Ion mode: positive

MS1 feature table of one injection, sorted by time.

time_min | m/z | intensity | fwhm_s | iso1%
2.16 | 360.209 | 6.2e3 | 3 | -
2.16 | 336.152 | 5.8e3 | 3 | -
2.16 | 495.058 | 5.1e3 | 2 | -
2.16 | 203.110 | 9.0e3 | 2 | -
2.16 | 360.213 | 7.3e3 | 1 | -
2.16 | 423.223 | 6.5e3 | 3 | -
2.16 | 245.647 | 5.5e3 | 2 | -
2.16 | 260.195 | 5.2e3 | 2 | -
2.16 | 472.050 | 5.1e3 | 3 | -
2.17 | 330.166 | 1.3e4 | 2 | -
2.17 | 472.248 | 8.2e3 | 2 | -
2.17 | 416.288 | 5.3e3 | 2 | -
2.17 | 263.154 | 5.3e3 | 4 | -
2.17 | 472.452 | 5.1e3 | 1 | -
2.17 | 286.175 | 8.6e3 | 3 | -
2.17 | 453.196 | 6.8e3 | 2 | -
2.17 | 273.951 | 5.9e3 | 4 | -
2.18 | 243.133 | 2.8e4 | 2 | -
2.18 | 453.881 | 1.3e4 | 2 | -
2.18 | 128.019 | 1.2e4 | 231 | -
2.18 | 389.689 | 5.0e3 | 2 | -
2.18 | 323.116 | 2.8e4 | 2 | -
2.18 | 118.122 | 5.0e3 | 19 | -
2.19 | 612.820 | 1.3e4 | 2 | 56
2.19 | 302.415 | 1.1e4 | 2 | -
2.19 | 421.533 | 8.8e3 | 2 | 65
2.19 | 302.666 | 7.2e3 | 2 | -
2.19 | 490.786 | 7.0e3 | 2 | 58
2.19 | 306.915 | 5.7e3 | 2 | -
2.19 | 307.164 | 5.0e3 | 2 | -
2.19 | 316.402 | 5.0e3 | 2 | -
2.19 | 312.190 | 1.4e4 | 3 | 18
2.19 | 236.073 | 5.8e3 | 6 | -
2.19 | 410.724 | 5.0e3 | 2 | -
2.20 | 304.149 | 9.5e3 | 2 | -
2.20 | 207.109 | 8.0e3 | 2 | -
2.20 | 306.145 | 5.4e3 | 2 | -
2.21 | 361.171 | 1.5e4 | 2 | -
2.21 | 543.277 | 2.4e4 | 2 | 28
2.21 | 200.603 | 2.0e4 | 2 | -
